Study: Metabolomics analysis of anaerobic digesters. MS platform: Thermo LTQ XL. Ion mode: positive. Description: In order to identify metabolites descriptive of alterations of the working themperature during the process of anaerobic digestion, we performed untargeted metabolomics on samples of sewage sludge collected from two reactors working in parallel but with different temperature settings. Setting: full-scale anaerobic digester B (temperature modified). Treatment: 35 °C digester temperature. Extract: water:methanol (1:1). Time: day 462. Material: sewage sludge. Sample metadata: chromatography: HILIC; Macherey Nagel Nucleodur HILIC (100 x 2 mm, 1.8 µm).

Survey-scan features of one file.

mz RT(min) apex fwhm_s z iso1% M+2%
326.067 7.50 1.0e4 9 - - -
266.157 7.50 8.7e3 9 - - -
60.044 7.51 4.1e5 17 - - -
79.989 7.51 3.7e5 4 - - -
155.154 7.51 2.5e4 18 - - -
360.738 7.53 1.1e4 10 - - -
69.044 7.53 8.9e3 4 - - -
260.222 7.54 1.1e4 30 - - -
262.201 7.56 1.2e4 33 - - -
164.103 7.57 9.9e3 21 - - -
522.435 7.59 1.5e4 3 - - -
197.164 7.59 1.2e4 25 - - -
268.099 7.59 1.1e4 6 - - -
196.952 7.59 1.1e4 17 - - -
415.324 7.59 9.3e3 16 - - -
407.206 7.59 9.2e3 16 - - -
328.321 7.59 9.1e3 56 - - -
207.159 7.59 7.9e3 9 - - -
164.118 7.59 7.9e3 8 - - -
60.044 7.60 3.9e5 6 1 2 -
165.109 7.60 6.5e4 12 1 11 -
289.097 7.60 2.6e4 10 - - -
164.106 7.60 2.4e4 15 - - -
286.106 7.60 1.2e4 10 - - -
717.367 7.60 1.1e4 9 - - -
696.437 7.62 1.4e4 28 1 46 -
246.206 7.63 1.4e5 34 1 11 -
112.895 7.63 1.8e4 16 - - -
380.254 7.63 1.3e4 13 - - -
378.321 7.63 1.3e4 32 - - -
286.121 7.63 9.1e3 4 - - -
122.096 7.65 2.9e4 7 - - -
192.141 7.65 2.3e4 21 - - -
60.063 7.65 1.9e4 38 - - -
318.181 7.65 1.4e4 11 - - -
174.091 7.65 9.2e3 4 - - -
288.117 7.66 1.1e4 46 - - -
69.044 7.66 9.7e3 13 - - -
83.060 7.66 8.7e3 11 - - -
79.989 7.68 4.1e5 10 - - -
64.015 7.68 2.8e5 13 - - -
161.107 7.69 4.9e4 6 - - -
111.091 7.69 1.3e4 9 - - -
358.368 7.69 1.1e4 28 - - -
144.080 7.71 3.2e4 7 - - -
566.462 7.71 1.0e4 6 - - -
60.044 7.72 4.0e5 6 - - -
370.179 7.72 3.5e4 7 - - -
344.254 7.72 3.2e4 20 - - -
120.966 7.72 2.3e4 29 - - -
379.249 7.75 1.6e4 17 - - -
330.336 7.75 1.2e4 20 - - -
611.354 7.75 9.8e3 21 - - -
98.975 7.75 8.1e3 14 - - -
165.109 7.77 8.1e4 13 - - -
124.086 7.77 1.4e4 20 - - -
232.190 7.77 1.1e4 23 - - -
326.066 7.77 7.9e3 15 - - -
389.713 7.78 1.1e4 19 2 78 -
740.464 7.78 1.0e4 15 - - -
192.141 7.80 2.1e4 4 - - -
114.091 7.81 1.3e4 14 - - -
212.086 7.81 1.1e4 30 - - -
124.088 7.81 9.1e3 24 - - -
398.002 7.83 8.6e3 41 - - -
325.072 7.84 1.1e4 12 - - -
329.152 7.84 8.2e3 14 - - -
199.180 7.84 8.1e3 16 - - -
60.044 7.86 3.9e5 18 - - -
482.404 7.86 8.6e3 11 - - -
391.284 7.89 9.0e3 32 - - -
144.982 7.90 2.3e4 36 - - -
338.752 7.90 1.5e4 4 - - -
192.141 7.92 3.7e4 27 - - -
265.154 7.92 2.9e4 10 - - -
81.988 7.92 1.9e4 9 - - -
356.352 7.92 1.1e4 27 - - -
379.750 7.92 8.3e3 6 - - -
438.379 7.92 8.0e3 6 - - -
79.989 7.93 3.7e5 7 - - -
170.128 7.93 2.0e4 14 - - -
503.376 7.93 1.1e4 36 - - -
96.922 7.93 8.3e3 16 - - -
263.142 7.96 3.5e4 17 - - -
401.261 7.96 2.9e4 9 2 47 -
180.138 7.96 1.8e4 9 - - -
165.109 7.98 9.8e4 23 - - -
164.106 7.98 3.6e4 9 - - -
178.122 7.98 2.6e4 14 - - -
411.726 7.98 1.6e4 14 2 57 -
368.752 7.99 3.3e4 6 - - -
358.287 7.99 1.8e4 5 2 50 -
267.170 7.99 1.3e4 9 - - -
56.049 7.99 9.5e3 11 - - -
81.988 8.01 1.9e4 12 - - -
360.765 8.02 9.7e3 14 - - -
286.106 8.04 1.5e4 16 - - -
288.117 8.04 1.2e4 19 - - -
390.765 8.05 3.6e4 8 2 57 -
109.076 8.05 2.7e4 9 - - -
382.778 8.05 1.7e4 6 - - -
97.076 8.05 9.6e3 12 - - -
380.300 8.07 2.9e4 7 2 48 -
95.060 8.07 1.1e4 59 - - -
245.186 8.08 4.2e5 15 1 8 -
138.091 8.08 3.4e4 6 - - -
423.275 8.08 3.3e4 13 - - -
267.133 8.08 1.6e4 13 - - -
178.125 8.08 1.2e4 23 - - -
123.095 8.08 9.7e3 5 - - -
146.095 8.08 9.2e3 14 - - -
164.104 8.10 2.6e4 14 - - -
109.075 8.10 1.7e4 27 - - -
483.814 8.10 1.2e4 7 - - -
366.202 8.10 9.3e3 24 - - -
464.333 8.11 1.0e4 13 - - -
611.355 8.11 8.9e3 19 - - -
453.342 8.13 6.7e4 10 2 46 -
472.316 8.13 4.5e4 6 2 50 -
96.921 8.13 1.3e4 58 - - -
155.087 8.13 1.2e4 9 - - -
83.060 8.13 1.1e4 38 - - -
100.112 8.13 8.5e3 6 - - -
387.246 8.13 8.3e3 14 - - -
402.313 8.14 3.7e4 5 - - -
295.165 8.14 2.6e4 20 - - -
433.740 8.14 1.8e4 14 2 48 -
404.790 8.14 1.1e4 10 - - -
378.322 8.14 1.0e4 6 - - -
334.273 8.14 1.0e4 9 - - -
500.379 8.14 9.8e3 15 - - -
97.076 8.14 9.7e3 8 - - -
475.324 8.14 9.3e3 8 - - -
281.149 8.14 8.1e3 14 - - -
202.180 8.16 3.9e4 15 - - -
412.778 8.16 2.5e4 8 2 52 -
309.180 8.16 1.0e4 5 - - -
454.347 8.16 9.4e3 11 - - -
384.081 8.16 8.3e3 20 - - -
287.117 8.17 8.8e4 61 - - -
164.106 8.19 3.7e4 11 - - -
402.815 8.19 1.6e4 8 - - -
101.069 8.19 1.5e4 7 - - -
178.125 8.19 1.3e4 31 - - -
286.107 8.19 1.2e4 20 - - -
330.238 8.20 1.9e4 15 - - -
316.223 8.20 1.9e4 9 - - -
102.074 8.20 1.8e4 10 - - -
249.126 8.20 1.5e4 7 - - -
146.093 8.20 1.5e4 23 - - -
445.789 8.20 1.4e4 14 - - -
423.776 8.20 1.3e4 12 - - -
326.067 8.20 1.3e4 15 - - -
434.790 8.22 2.8e4 10 2 48 -
73.076 8.22 9.0e3 13 - - -
164.105 8.23 2.8e4 7 - - -
424.326 8.23 2.7e4 6 2 67 -
455.752 8.23 2.1e4 10 - - -
253.085 8.23 1.5e4 23 - - -
441.307 8.23 1.0e4 8 - - -
737.564 8.25 9.1e3 4 - - -
309.098 8.25 8.7e3 6 - - -
64.015 8.26 3.2e5 27 1 2 -
325.073 8.26 1.3e4 13 - - -
165.109 8.28 9.7e4 5 1 9 -
237.123 8.28 3.3e4 10 - - -
409.259 8.28 1.3e4 10 - - -
426.804 8.28 8.8e3 13 - - -
445.287 8.29 3.0e4 11 - - -
456.804 8.29 2.8e4 8 - - -
446.339 8.29 2.5e4 7 2 68 -
104.992 8.29 1.8e4 22 - - -
419.724 8.29 1.3e4 8 - - -
81.044 8.29 1.2e4 6 - - -
60.044 8.31 4.0e5 15 - - -
118.086 8.31 7.5e4 11 - - -
164.116 8.31 1.8e4 20 - - -
463.302 8.31 1.3e4 59 - - -
364.091 8.31 1.2e4 13 - - -
138.938 8.31 8.9e3 26 - - -
81.987 8.32 2.2e4 15 - - -
266.157 8.32 1.7e4 40 - - -
507.328 8.32 1.5e4 13 - - -
456.254 8.32 8.5e3 14 - - -
192.141 8.34 2.9e4 6 - - -
126.127 8.34 1.1e4 11 - - -
478.267 8.34 1.1e4 6 - - -
165.109 8.35 1.1e5 5 1 10 -
376.321 8.35 3.4e4 5 - - -
478.817 8.35 2.3e4 8 2 53 -
457.305 8.35 1.4e4 7 - - -
164.171 8.35 1.1e4 21 - - -
60.057 8.35 7.9e3 15 - - -
165.113 8.37 1.9e5 62 - - -
468.352 8.37 2.6e4 7 2 44 -
164.102 8.37 9.9e3 7 - - -
382.028 8.37 8.1e3 8 - - -
112.895 8.38 1.3e4 38 - - -
182.031 8.38 8.5e3 15 - - -
60.044 8.40 3.5e5 14 - - -
231.170 8.40 2.8e5 15 - - -
109.076 8.40 1.8e4 25 - - -
477.765 8.40 1.7e4 7 - - -
200.139 8.40 1.4e4 29 - - -
104.107 8.40 8.7e3 16 - - -
467.301 8.41 2.4e4 15 - - -
431.272 8.41 1.4e4 17 - - -
107.055 8.41 8.8e3 32 - - -
97.076 8.41 8.4e3 28 - - -
490.365 8.43 1.6e4 8 2 60 -
288.117 8.43 1.4e4 11 - - -
441.736 8.43 8.4e3 13 - - -
64.015 8.44 2.7e5 3 - - -
166.106 8.44 6.5e4 62 - - -
164.107 8.44 3.1e4 15 - - -
500.829 8.47 2.4e4 10 2 75 -
165.109 8.49 9.8e4 7 - - -
499.778 8.49 2.4e4 6 2 41 -
685.487 8.49 1.3e4 8 - - -
164.117 8.49 1.2e4 15 - - -
243.287 8.49 1.1e4 6 - - -
146.099 8.49 8.7e3 10 - - -
350.207 8.49 8.1e3 16 - - -
64.015 8.50 3.2e5 10 1 2 -
164.107 8.50 4.0e4 6 - - -
232.173 8.50 2.9e4 16 - - -
522.842 8.50 2.0e4 7 2 65 -
286.107 8.50 1.8e4 27 - - -
346.233 8.50 1.5e4 14 - - -
326.066 8.50 1.3e4 24 - - -
253.118 8.50 1.1e4 10 - - -
334.045 8.50 1.1e4 26 - - -
489.313 8.52 2.2e4 12 2 56 -
511.828 8.52 1.3e4 17 - - -
350.068 8.53 5.0e4 32 - - -
453.285 8.53 1.3e4 23 2 75 -
330.263 8.53 1.2e4 9 - - -
81.044 8.53 9.8e3 18 - - -
512.378 8.55 1.8e4 8 2 68 -
590.425 8.56 9.0e3 15 - - -
205.097 8.58 2.5e4 13 - - -
335.037 8.58 1.2e4 14 - - -
146.980 8.58 1.1e4 11 - - -
254.157 8.58 9.8e3 23 - - -
73.076 8.58 8.6e3 21 - - -
475.299 8.59 1.1e4 17 - - -
98.975 8.59 1.1e4 28 - - -
545.358 8.59 9.2e3 11 - - -
60.044 8.61 3.3e5 4 - - -
229.154 8.61 1.1e4 33 - - -
256.973 8.61 9.1e3 8 - - -
140.001 8.62 1.7e5 32 - - -
511.327 8.62 1.8e4 13 - - -
521.791 8.62 1.3e4 12 - - -
532.255 8.62 7.9e3 5 - - -
153.090 8.64 4.9e4 62 - - -
302.207 8.64 3.0e4 12 - - -
286.120 8.64 2.0e4 22 - - -
544.856 8.64 1.0e4 13 - - -
77.071 8.64 7.9e3 13 - - -
333.042 8.65 7.2e4 32 - - -
485.762 8.65 8.7e3 15 - - -
126.021 8.67 2.5e4 13 - - -
155.087 8.67 1.8e4 31 - - -
114.091 8.67 1.5e4 29 - - -
566.870 8.67 9.5e3 5 2 61 -
556.404 8.67 9.2e3 8 - - -
104.992 8.68 2.2e4 11 - - -
364.284 8.68 1.6e4 7 - - -
320.258 8.68 1.2e4 7 - - -
336.191 8.68 1.2e4 18 - - -
522.293 8.68 8.3e3 7 - - -
60.044 8.70 3.0e5 4 - - -
533.339 8.70 1.9e4 14 2 64 -
144.982 8.70 1.8e4 27 - - -
109.076 8.70 1.0e4 12 - - -
204.015 8.70 8.1e3 23 - - -
332.218 8.71 2.2e4 12 - - -
243.287 8.71 9.6e3 12 - - -
117.113 8.73 9.8e4 56 - - -
348.289 8.73 3.8e4 11 1 15 -
316.223 8.73 2.9e4 14 - - -
543.804 8.73 1.5e4 16 - - -
240.999 8.73 8.9e3 14 - - -
81.987 8.74 2.7e4 14 - - -
268.097 8.74 2.2e4 5 - - -
497.812 8.76 8.9e3 14 - - -
166.086 8.77 2.3e5 14 1 6 -
170.128 8.77 4.2e4 8 - - -
60.044 8.79 3.5e5 8 - - -
235.074 8.79 5.5e4 47 - - -
130.108 8.79 1.9e4 9 - - -
330.042 8.79 1.4e4 21 - - -
499.384 8.79 8.2e3 5 - - -
124.095 8.80 2.1e4 8 - - -
120.080 8.80 1.1e4 16 - - -
318.202 8.82 1.5e4 20 - - -
64.015 8.83 3.4e5 5 - - -
60.044 8.83 3.1e5 7 - - -
217.154 8.83 7.5e4 10 - - -
165.109 8.83 5.8e4 6 - - -
104.992 8.85 2.7e4 14 - - -
370.998 8.85 1.7e4 17 - - -
153.032 8.85 1.3e4 15 - - -
565.817 8.85 1.2e4 10 2 60 -
497.311 8.85 1.0e4 21 - - -
701.494 8.85 8.0e3 10 - - -
123.093 8.85 8.0e3 13 - - -
60.055 8.86 1.6e4 8 - - -
555.352 8.86 1.4e4 5 2 79 -
129.102 8.86 1.0e4 43 - - -
499.373 8.86 1.0e4 48 - - -
218.158 8.88 9.1e3 6 - - -
247.166 8.88 8.0e3 8 - - -
178.125 8.89 1.7e4 10 - - -
273.030 8.89 1.3e4 12 - - -
181.028 8.91 1.7e5 56 - - -
187.036 8.91 1.4e4 12 - - -
577.366 8.91 1.3e4 19 - - -
587.830 8.91 1.2e4 15 - - -
269.101 8.91 9.2e3 8 - - -
289.113 8.91 8.5e3 6 - - -
455.350 8.92 1.3e4 22 - - -
373.244 8.92 1.2e4 13 - - -
391.284 8.92 8.4e3 28 - - -
551.802 8.92 7.9e3 10 - - -
64.015 8.94 3.9e5 5 - - -
268.103 8.94 1.6e4 18 - - -
286.107 8.94 1.4e4 14 - - -
140.001 8.95 2.3e5 9 - - -
237.123 8.98 1.5e4 14 - - -
165.109 9.00 5.8e4 10 - - -
280.129 9.00 8.0e3 7 - - -
60.044 9.01 3.1e5 6 - - -
112.896 9.01 2.2e4 13 - - -
86.096 9.03 3.5e4 10 - - -
455.347 9.03 2.1e4 58 1 32 -
309.098 9.03 1.3e4 15 - - -
253.118 9.03 9.5e3 11 - - -
136.940 9.04 1.6e5 19 - - -
165.109 9.04 4.9e4 7 - - -
96.921 9.04 1.7e4 25 - - -
288.117 9.07 1.5e4 24 - - -
60.057 9.07 1.3e4 17 - - -
599.379 9.07 1.2e4 15 - - -
524.305 9.07 1.0e4 6 - - -
133.105 9.09 2.1e4 23 - - -
563.351 9.09 1.8e4 8 - - -
286.106 9.09 1.7e4 39 - - -
164.114 9.09 1.3e4 8 - - -
120.966 9.10 1.2e5 18 - - -
178.125 9.10 1.8e4 8 - - -
60.044 9.12 3.4e5 10 - - -
233.149 9.12 1.0e5 13 1 8 -
192.141 9.12 5.7e4 24 - - -
631.857 9.12 1.6e4 13 - - -
406.202 9.13 1.5e4 18 - - -
162.148 9.13 1.2e4 14 - - -
158.985 9.13 1.0e4 45 - - -
151.096 9.13 8.6e3 22 - - -
120.966 9.15 1.1e5 4 - - -
88.075 9.15 6.4e4 32 - - -
411.321 9.15 1.0e4 96 - - -
354.941 9.16 1.8e4 7 - - -
114.892 9.16 1.2e4 11 - - -
60.057 9.16 1.2e4 19 - - -
170.146 9.16 8.7e3 28 - - -
208.013 9.16 7.9e3 5 - - -
269.100 9.16 7.9e3 5 - - -
104.992 9.18 5.5e4 30 - - -
390.300 9.18 9.2e3 13 - - -
345.170 9.18 9.0e3 15 - - -
237.979 9.18 8.6e3 26 - - -
86.096 9.19 4.3e4 11 - - -
318.202 9.19 8.7e3 13 - - -
198.950 9.19 8.4e3 8 - - -
165.109 9.21 5.1e4 11 - - -
384.082 9.21 1.9e4 12 - - -
621.392 9.21 1.5e4 4 - - -
297.991 9.22 2.6e4 31 - - -
392.316 9.22 1.1e4 8 - - -
325.073 9.24 3.6e4 14 - - -
105.042 9.24 2.0e4 40 - - -
146.093 9.24 1.8e4 29 - - -
359.229 9.24 1.4e4 17 - - -
77.071 9.24 1.2e4 9 - - -
335.110 9.24 1.1e4 24 - - -
158.987 9.24 1.0e4 8 - - -
275.110 9.24 9.5e3 20 - - -
612.357 9.24 9.1e3 8 - - -
194.593 9.24 8.8e3 49 - - -
219.017 9.25 7.3e4 22 - - -
268.103 9.25 2.2e4 8 - - -
122.964 9.25 1.1e4 15 - - -
181.033 9.27 1.1e4 28 - - -
178.125 9.28 2.1e4 13 - - -
348.053 9.28 1.5e4 13 - - -
346.163 9.28 9.3e3 10 - - -
213.934 9.28 7.9e3 34 - - -
203.139 9.30 1.2e5 13 - - -
